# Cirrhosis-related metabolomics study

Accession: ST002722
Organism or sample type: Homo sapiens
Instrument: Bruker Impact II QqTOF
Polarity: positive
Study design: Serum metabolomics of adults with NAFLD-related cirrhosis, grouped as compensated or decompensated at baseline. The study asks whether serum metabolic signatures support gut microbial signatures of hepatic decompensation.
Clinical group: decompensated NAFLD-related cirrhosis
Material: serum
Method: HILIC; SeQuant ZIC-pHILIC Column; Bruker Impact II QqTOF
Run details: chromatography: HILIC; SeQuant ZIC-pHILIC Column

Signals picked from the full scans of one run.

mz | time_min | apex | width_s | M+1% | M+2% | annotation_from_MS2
599.269 | 6.51 | 3.0e3 | 17 | 42 | - |
475.172 | 6.55 | 1.2e4 | 41 | 32 | - |
462.232 | 6.55 | 1.0e4 | 17 | 29 | 9 |
643.381 | 6.65 | 5.2e4 | 17 | 34 | 10 | C32H55N2O11+
312.130 | 6.65 | 6.3e3 | 15 | - | - |
257.113 | 6.65 | 4.4e3 | 12 | - | - | C11H17N2O5+
180.088 | 6.70 | 8.3e3 | 17 | 11 | - |
158.082 | 6.70 | 6.9e3 | 17 | - | - | C7H12NO3+
550.185 | 6.70 | 3.1e3 | 17 | 38 | - |
144.066 | 6.70 | 3.1e3 | 32 | - | - |
416.213 | 6.75 | 6.3e3 | 20 | 20 | - |
477.152 | 6.75 | 4.4e3 | 107 | 29 | 13 |
128.071 | 6.80 | 3.4e3 | 15 | - | - |
461.194 | 6.80 | 3.0e3 | 29 | 31 | - |
186.113 | 6.84 | 4.6e3 | 12 | - | - | C9H16NO3+
659.377 | 6.84 | 2.9e3 | 15 | 40 | - |
181.053 | 6.89 | 3.0e4 | 12 | 7 | - | C6H13O4S+
163.043 | 6.89 | 5.2e3 | 14 | - | - |
549.301 | 6.89 | 4.0e3 | 17 | 42 | - |
271.092 | 6.89 | 3.8e3 | 12 | - | - |
138.055 | 6.99 | 1.3e4 | 9 | - | - | C7H8NO2+
626.354 | 6.99 | 1.3e4 | 24 | 38 | 10 | C32H52NO11+
113.035 | 6.99 | 1.1e4 | 12 | - | - |
167.092 | 6.99 | 5.7e3 | 15 | - | - |
389.163 | 7.04 | 2.6e4 | 50 | 25 | 35 |
137.046 | 7.09 | 8.8e4 | 12 | - | - |
151.076 | 7.09 | 3.9e3 | 21 | - | - |
686.386 | 7.09 | 3.6e3 | 12 | 40 | - |
115.051 | 7.14 | 6.4e3 | 12 | - | - |
121.073 | 7.19 | 3.9e4 | 15 | 3 | - |
590.236 | 7.24 | 3.1e3 | 18 | 45 | - |
247.145 | 7.33 | 8.7e3 | 23 | 18 | - | C14H19N2O2+
169.051 | 7.33 | 3.2e3 | 20 | - | - |
137.082 | 7.38 | 6.1e4 | 23 | 5 | - |
119.071 | 7.38 | 1.9e4 | 23 | 9 | - |
101.060 | 7.38 | 1.8e4 | 23 | 6 | - |
159.063 | 7.38 | 1.1e4 | 12 | - | - |
83.049 | 7.38 | 6.2e3 | 23 | - | - |
182.068 | 7.43 | 2.9e3 | 15 | - | - |
132.103 | 7.53 | 6.4e4 | 18 | 8 | - |
255.092 | 7.53 | 4.7e3 | 12 | - | - |
147.077 | 7.58 | 8.6e3 | 26 | 8 | 13 |
129.066 | 7.58 | 7.5e3 | 26 | - | - |
142.087 | 7.58 | 6.1e3 | 14 | - | - |
761.304 | 7.63 | 2.2e4 | 43 | 46 | - |
130.050 | 7.67 | 4.1e4 | 18 | 6 | - | C5H8NO3+
137.046 | 7.67 | 8.9e3 | 12 | - | - |
264.090 | 7.67 | 3.2e3 | 25 | - | - |
84.044 | 7.67 | 3.2e3 | 18 | - | - |
158.118 | 7.72 | 9.9e3 | 15 | - | - |
224.129 | 7.72 | 8.0e3 | 12 | - | - |
887.381 | 7.72 | 3.9e3 | 69 | 63 | - |
703.576 | 7.72 | 3.2e3 | 145 | 53 | - |
444.196 | 7.77 | 4.3e3 | 72 | 60 | - |
328.160 | 7.77 | 3.7e3 | 12 | - | - |
413.142 | 7.87 | 3.3e3 | 13 | 29 | - | N6-Threonylcarbamoyladenosine, C15H20N6O8 [M+H]+
282.101 | 7.88 | 2.9e3 | 25 | 19 | - |
144.103 | 7.95 | 1.3e6 | 13 | 7 | 1 |
287.197 | 7.95 | 1.2e5 | 10 | 17 | 2 |
123.066 | 7.95 | 6.4e3 | 10 | - | - |
105.055 | 7.95 | 3.3e3 | 10 | - | - |
130.087 | 8.00 | 2.8e4 | 11 | - | - | C6H12NO2+
261.181 | 8.05 | 6.9e4 | 12 | 15 | - | C12H25N2O4+
118.087 | 8.14 | 2.1e6 | 21 | 8 | 1 |
235.166 | 8.14 | 4.9e5 | 15 | 10 | 1 | C10H23N2O4+
352.244 | 8.14 | 7.7e4 | 12 | 20 | 3 |
469.324 | 8.14 | 7.0e4 | 12 | 23 | - |
586.403 | 8.14 | 3.2e4 | 12 | 30 | - |
821.888 | 8.19 | 6.6e3 | 18 | 26 | - |
204.088 | 8.19 | 3.2e3 | 15 | - | - |
245.077 | 8.29 | 1.4e4 | 12 | 10 | - | Pseudouridine, C9H12N2O6 [M+H]+
209.056 | 8.29 | 7.3e3 | 15 | - | - |
348.129 | 8.29 | 7.1e3 | 14 | - | - |
137.061 | 8.29 | 6.5e3 | 17 | - | - |
130.087 | 8.34 | 6.2e3 | 16 | - | - |
838.915 | 8.43 | 3.1e3 | 13 | - | - |
261.144 | 8.56 | 3.0e3 | 14 | - | - | gamma-Glutamylleucine, C11H20N2O5 [M+H]+
295.128 | 8.60 | 3.8e3 | 14 | 20 | - |
138.056 | 8.61 | 1.6e5 | 15 | 8 | 1 | C7H8NO2+
160.098 | 8.61 | 6.0e4 | 15 | 8 | - |
148.098 | 8.61 | 2.9e3 | 15 | - | - | C6H14NO3+
153.077 | 8.71 | 9.0e3 | 12 | - | - |
135.066 | 8.71 | 3.8e3 | 12 | - | - |
104.071 | 8.76 | 3.9e4 | 12 | 6 | - |
146.082 | 8.76 | 1.5e4 | 12 | - | - | C6H12NO3+
110.072 | 8.76 | 3.0e3 | 15 | - | - |
156.078 | 8.80 | 3.8e4 | 18 | 7 | - | 3-(1-Pyrazolyl)-alanine, C6H9N3O2 [M+H]+
168.070 | 8.85 | 3.8e3 | 18 | - | - |
147.113 | 8.85 | 2.9e3 | 21 | - | - |
175.072 | 8.90 | 5.8e3 | 15 | - | - |
162.113 | 8.90 | 5.6e3 | 12 | - | - |
346.150 | 8.90 | 3.6e3 | 18 | - | - |
166.087 | 8.96 | 7.5e5 | 15 | 9 | 1 |
120.081 | 8.96 | 3.9e5 | 15 | 9 | - | C8H10N+
229.155 | 8.96 | 3.5e4 | 18 | 13 | - |
149.060 | 8.96 | 1.8e4 | 15 | 12 | - |
131.050 | 8.96 | 9.3e3 | 15 | 10 | - | C9H7O+
103.054 | 8.96 | 9.1e3 | 18 | 12 | - |
863.865 | 8.96 | 4.2e3 | 12 | 109 | - |
179.005 | 8.96 | 4.0e3 | 15 | - | - |
